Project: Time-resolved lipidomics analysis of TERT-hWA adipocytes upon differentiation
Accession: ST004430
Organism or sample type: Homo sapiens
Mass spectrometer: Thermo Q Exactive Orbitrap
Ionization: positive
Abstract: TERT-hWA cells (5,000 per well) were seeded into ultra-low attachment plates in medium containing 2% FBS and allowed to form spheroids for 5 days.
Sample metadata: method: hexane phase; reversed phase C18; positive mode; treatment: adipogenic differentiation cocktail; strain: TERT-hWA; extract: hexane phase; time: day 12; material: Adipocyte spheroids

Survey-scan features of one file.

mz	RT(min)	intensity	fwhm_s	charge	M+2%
442.390	6.63	7.3e4	11	-	-
422.342	6.63	5.9e4	11	-	-
286.274	6.63	2.8e4	75	-	-
350.217	6.63	2.7e4	13	-	-
740.766	6.63	2.3e4	32	-	-
326.342	6.67	1.6e5	56	-	-
404.331	6.67	1.3e5	11	-	-
494.830	6.67	5.3e4	345	-	-
651.867	6.67	2.6e4	37	-	-
283.190	6.67	2.4e4	27	-	-
552.789	6.71	2.6e4	30	-	-
508.458	6.76	6.0e4	21	-	-
477.355	6.76	3.7e4	11	-	-
557.445	6.76	3.0e4	46	-	-
493.350	6.80	9.9e4	32	1	-
593.382	6.80	4.5e4	11	-	-
276.217	6.80	3.3e4	94	-	-
269.136	6.80	2.8e4	70	-	-
537.167	6.80	2.6e4	13	-	-
471.288	6.85	3.6e5	29	1	-
618.452	6.85	2.6e5	13	1	-
572.453	6.85	1.3e5	16	1	-
577.408	6.85	1.1e5	19	1	-
600.487	6.85	1.1e5	13	1	-
294.192	6.85	3.4e4	272	-	-
698.792	6.85	2.5e4	13	-	-
573.395	6.89	3.3e5	11	1	-
516.427	6.89	1.5e5	32	1	-
488.395	6.89	1.5e5	35	1	-
460.783	6.89	3.0e4	100	-	-
914.432	6.94	3.1e5	11	1	-
891.356	6.94	1.6e5	11	-	-
886.400	6.94	1.4e5	11	-	-
464.431	6.94	8.0e4	16	-	-
509.325	6.94	4.5e4	24	-	-
429.261	6.94	3.0e4	51	-	-
304.300	6.94	2.9e4	57	-	-
284.207	6.94	2.6e4	37	-	-
712.573	6.98	3.9e4	16	-	-
371.101	6.98	3.3e4	27	-	-
361.856	6.98	2.7e4	32	-	-
612.164	7.03	3.1e5	16	1	35
580.228	7.03	9.3e4	27	1	32
467.314	7.03	8.6e4	27	-	-
689.497	7.03	7.3e4	24	-	-
390.799	7.03	2.2e4	27	-	-
490.389	7.07	1.2e5	30	1	-
445.332	7.07	1.0e5	32	1	-
804.264	7.07	1.0e5	11	-	-
448.400	7.07	5.4e4	43	-	-
373.070	7.07	3.4e4	253	-	-
483.289	7.07	2.9e4	21	-	-
420.405	7.12	8.6e4	43	-	-
1143.713	7.12	6.6e4	11	-	-
759.502	7.12	3.5e4	19	-	-
294.228	7.12	3.0e4	24	-	-
367.227	7.16	1.8e5	11	-	-
1159.685	7.16	1.5e5	11	1	35
1138.757	7.16	1.1e5	11	1	-
564.367	7.16	7.0e4	11	-	-
572.848	7.16	3.7e4	272	-	-
318.228	7.16	3.2e4	237	-	-
368.264	7.16	2.8e4	56	-	-
432.327	7.21	2.2e5	11	-	-
901.653	7.21	5.3e4	24	-	-
393.287	7.21	4.4e4	116	-	-
450.322	7.21	3.0e4	165	-	-
283.175	7.21	3.0e4	67	-	-
630.805	7.21	2.9e4	48	-	-
651.866	7.21	2.8e4	11	-	-
278.269	7.21	2.7e4	19	-	-
492.443	7.25	1.1e5	38	-	-
469.357	7.25	5.7e4	33	-	-
280.097	7.25	3.5e4	102	-	-
498.828	7.25	3.1e4	43	-	-
742.762	7.25	2.7e4	22	-	-
520.437	7.30	3.3e5	43	1	-
534.452	7.30	3.0e5	41	1	10
510.356	7.30	2.7e5	24	1	-
447.380	7.30	1.2e5	38	-	-
447.306	7.30	5.5e4	30	-	-
887.637	7.30	4.1e4	19	-	-
349.237	7.30	4.1e4	32	-	-
284.222	7.30	3.8e4	162	-	-
332.207	7.30	3.5e4	388	-	-
295.212	7.30	3.4e4	199	-	-
484.801	7.30	3.4e4	398	-	-
392.796	7.30	2.9e4	86	-	-
280.248	7.30	2.6e4	54	-	-
432.281	7.30	2.6e4	78	-	-
694.460	7.34	2.0e5	8	-	-
859.606	7.34	1.6e5	38	1	-
931.643	7.34	1.4e5	22	1	28
910.713	7.34	6.5e4	19	-	-
537.317	7.34	5.2e4	35	-	-
608.416	7.34	4.6e4	24	-	-
557.446	7.34	2.9e4	19	-	-
257.100	7.34	2.6e4	16	-	-
366.373	7.39	2.2e5	11	-	-
447.373	7.39	9.5e4	38	-	-
